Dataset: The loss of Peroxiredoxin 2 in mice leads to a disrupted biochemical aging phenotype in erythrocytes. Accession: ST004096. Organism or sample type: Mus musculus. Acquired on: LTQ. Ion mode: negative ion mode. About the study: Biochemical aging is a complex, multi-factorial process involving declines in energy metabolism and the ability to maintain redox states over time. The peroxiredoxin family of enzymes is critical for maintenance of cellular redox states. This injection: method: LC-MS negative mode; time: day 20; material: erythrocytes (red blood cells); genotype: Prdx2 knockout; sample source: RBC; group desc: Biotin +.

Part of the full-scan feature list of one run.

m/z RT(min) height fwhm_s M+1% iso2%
404.5 4.28 1.4e3 3 - -
144.3 4.29 6.3e3 2 - -
312.5 4.29 5.9e3 18 - -
371.2 4.29 2.5e3 4 - -
331.5 4.29 1.4e3 8 - -
582.6 4.30 1.5e3 3 - -
455.6 4.30 1.5e3 4 - -
533.6 4.30 1.5e3 8 - -
391.0 4.30 1.3e3 12 - -
348.5 4.31 1.9e3 4 - -
335.6 4.31 1.6e3 6 - -
535.9 4.31 1.6e3 5 - -
405.4 4.31 1.5e3 5 - -
549.5 4.31 1.5e3 9 - -
540.8 4.31 1.4e3 11 - -
302.7 4.31 1.4e3 4 - -
419.2 4.31 1.4e3 7 - -
403.2 4.31 1.4e3 5 - -
340.3 4.31 1.3e3 4 - -
127.1 4.31 6.6e3 3 - -
415.6 4.31 2.1e3 2 - -
446.5 4.31 2.0e3 6 - -
428.1 4.31 1.9e3 4 - -
366.3 4.31 1.8e3 6 - -
393.3 4.31 1.5e3 4 - -
395.5 4.31 1.5e3 4 - -
322.5 4.31 1.4e3 6 - -
584.0 4.31 1.4e3 8 - -
195.1 4.32 6.4e3 5 - -
250.1 4.32 2.3e3 4 - -
402.2 4.32 1.7e3 14 - -
442.0 4.32 1.7e3 5 - -
543.0 4.32 1.6e3 8 - -
416.4 4.33 3.7e3 2 - -
326.7 4.33 2.8e3 3 - -
483.9 4.33 2.2e3 2 - -
404.0 4.33 2.0e3 3 - -
475.1 4.33 1.5e3 4 - -
424.9 4.33 1.4e3 4 - -
421.6 4.33 1.4e3 6 - -
309.3 4.34 2.5e3 6 - -
345.6 4.34 2.1e3 1 - -
380.6 4.34 1.3e3 4 - -
386.6 4.34 2.3e3 3 - -
528.3 4.34 2.2e3 4 - -
367.6 4.34 2.2e3 3 - -
323.1 4.34 2.2e3 4 - -
396.4 4.34 1.8e3 9 - -
308.3 4.34 1.7e3 6 - -
453.0 4.34 1.6e3 2 - -
450.5 4.34 1.4e3 3 - -
454.1 4.34 1.4e3 5 - -
412.7 4.34 1.3e3 8 - -
261.2 4.35 6.0e3 2 - -
944.3 4.35 5.3e3 2 23 -
328.0 4.35 2.5e3 5 - -
433.5 4.35 1.8e3 4 - -
586.5 4.35 1.8e3 5 - -
538.5 4.35 1.6e3 6 - -
616.0 4.35 1.6e3 2 - -
438.5 4.35 1.5e3 14 - -
435.5 4.35 1.5e3 2 - -
305.2 4.35 1.4e3 10 - -
650.0 4.35 1.4e3 6 - -
618.9 4.36 3.1e3 2 32 -
329.9 4.36 2.7e3 4 - -
399.4 4.36 2.0e3 5 - -
670.3 4.36 1.6e3 10 - -
144.3 4.37 7.4e3 6 - -
225.2 4.37 5.5e3 9 - -
266.5 4.37 2.8e3 4 - -
534.3 4.37 2.6e3 3 56 -
248.2 4.37 2.4e3 3 - -
262.3 4.37 2.2e3 4 - -
274.2 4.37 2.1e3 7 - -
612.5 4.37 1.7e3 2 - -
529.6 4.37 1.5e3 5 - -
443.6 4.37 1.3e3 3 - -
618.0 4.37 1.3e3 5 - -
608.2 4.37 1.3e3 12 - -
258.9 4.38 4.0e3 4 - -
333.6 4.38 3.8e3 29 - -
536.5 4.38 2.0e3 5 - -
315.9 4.38 1.9e3 5 - -
641.0 4.38 1.7e3 2 - -
389.0 4.38 1.6e3 4 - -
436.9 4.38 1.5e3 11 - -
505.8 4.38 1.3e3 8 - -
400.4 4.38 2.1e3 3 - -
314.7 4.38 2.1e3 6 - -
793.3 4.38 1.7e3 3 - -
332.5 4.38 1.7e3 9 - -
478.5 4.38 1.5e3 8 - -
205.1 4.39 5.4e3 5 - -
363.4 4.39 2.9e3 9 - -
344.2 4.39 1.8e3 5 - -
464.5 4.39 1.3e3 4 - -
331.2 4.40 3.1e3 4 - -
398.8 4.40 2.4e3 6 - -
156.2 4.40 2.3e3 14 - -
500.6 4.40 2.1e3 8 - -
442.6 4.40 1.8e3 6 - -
402.8 4.40 1.6e3 3 - -
357.6 4.40 1.6e3 5 - -
623.4 4.40 1.5e3 5 - -
531.9 4.40 1.5e3 3 - -
488.4 4.40 1.3e3 2 - -
374.8 4.41 4.4e3 2 - -
373.1 4.41 2.3e3 3 - -
443.3 4.41 2.1e3 5 - -
415.8 4.41 2.0e3 4 - -
224.2 4.41 2.0e3 5 - -
246.2 4.41 2.0e3 4 - -
371.4 4.41 1.7e3 8 - -
489.4 4.41 1.7e3 3 - -
394.2 4.41 1.5e3 10 - -
551.8 4.41 1.5e3 5 - -
627.4 4.41 1.5e3 4 - -
584.9 4.41 1.4e3 4 - -
719.6 4.41 1.4e3 4 - -
361.1 4.41 1.4e3 5 - -
330.6 4.41 4.8e3 20 - -
502.2 4.41 2.5e3 13 - -
454.7 4.41 2.1e3 3 - -
605.3 4.41 1.8e3 3 46 -
607.2 4.41 1.7e3 3 - -
572.6 4.41 1.6e3 8 - -
482.6 4.41 1.5e3 5 - -
614.8 4.41 1.4e3 4 - -
367.3 4.42 3.1e3 2 - -
316.5 4.42 3.0e3 5 - -
325.1 4.42 2.7e3 8 - -
476.6 4.42 2.1e3 3 - -
416.9 4.42 2.1e3 4 - -
539.9 4.42 2.0e3 7 - -
413.1 4.42 1.8e3 6 - -
467.9 4.42 1.7e3 3 - -
348.9 4.42 1.5e3 7 - -
384.2 4.42 1.4e3 5 - -
559.0 4.42 1.3e3 4 - -
485.7 4.42 1.3e3 6 - -
674.2 4.42 1.3e3 7 - -
417.7 4.43 3.6e3 7 - -
524.5 4.43 2.2e3 10 53 -
459.5 4.43 1.8e3 9 - -
499.3 4.43 1.7e3 5 - -
563.7 4.43 1.7e3 3 - -
683.8 4.43 1.6e3 3 - -
414.6 4.43 1.5e3 9 - -
428.6 4.43 1.4e3 11 - -
355.9 4.43 1.3e3 9 - -
206.3 4.44 7.3e3 2 - -
439.8 4.44 3.3e3 6 - -
460.8 4.44 2.1e3 4 - -
257.2 4.44 7.2e3 3 26 -
462.3 4.44 2.1e3 5 - -
631.6 4.44 1.5e3 2 - -
688.8 4.44 1.4e3 4 - -
626.8 4.44 1.4e3 2 - -
363.1 4.45 2.9e3 5 - -
432.6 4.45 2.1e3 8 - -
331.6 4.45 2.0e3 18 - -
546.0 4.45 1.8e3 4 - -
461.9 4.45 1.5e3 5 - -
422.7 4.45 1.4e3 6 - -
262.2 4.46 5.0e3 3 - -
348.0 4.46 3.5e3 3 - -
371.0 4.46 2.2e3 13 - -
490.8 4.46 1.7e3 4 - -
386.3 4.46 1.6e3 3 - -
406.9 4.46 1.3e3 5 - -
239.1 4.47 1.0e4 3 - -
484.7 4.47 2.3e3 8 - -
274.7 4.47 2.2e3 5 - -
574.1 4.47 1.6e3 3 - -
548.4 4.47 1.5e3 9 - -
550.1 4.47 1.4e3 3 - -
463.7 4.47 1.4e3 10 - -
401.7 4.47 1.3e3 8 - -
612.2 4.47 1.3e3 5 - -
511.1 4.47 1.3e3 7 - -
372.7 4.47 4.7e3 17 - -
314.4 4.47 2.3e3 3 - -
482.4 4.47 1.7e3 5 - -
393.7 4.47 1.6e3 8 - -
301.5 4.47 1.6e3 5 - -
480.2 4.47 1.6e3 3 - -
431.3 4.47 1.4e3 4 - -
397.7 4.47 1.4e3 6 - -
420.6 4.47 1.4e3 13 - -
435.6 4.47 1.3e3 5 - -
402.3 4.48 1.9e3 3 - -
464.6 4.48 1.9e3 2 - -
404.0 4.48 1.6e3 8 - -
508.6 4.48 1.4e3 8 - -
591.9 4.48 1.4e3 3 - -
453.5 4.48 1.4e3 4 - -
416.3 4.48 1.3e3 3 - -
543.1 4.48 1.3e3 6 - -
250.3 4.49 4.8e3 4 - -
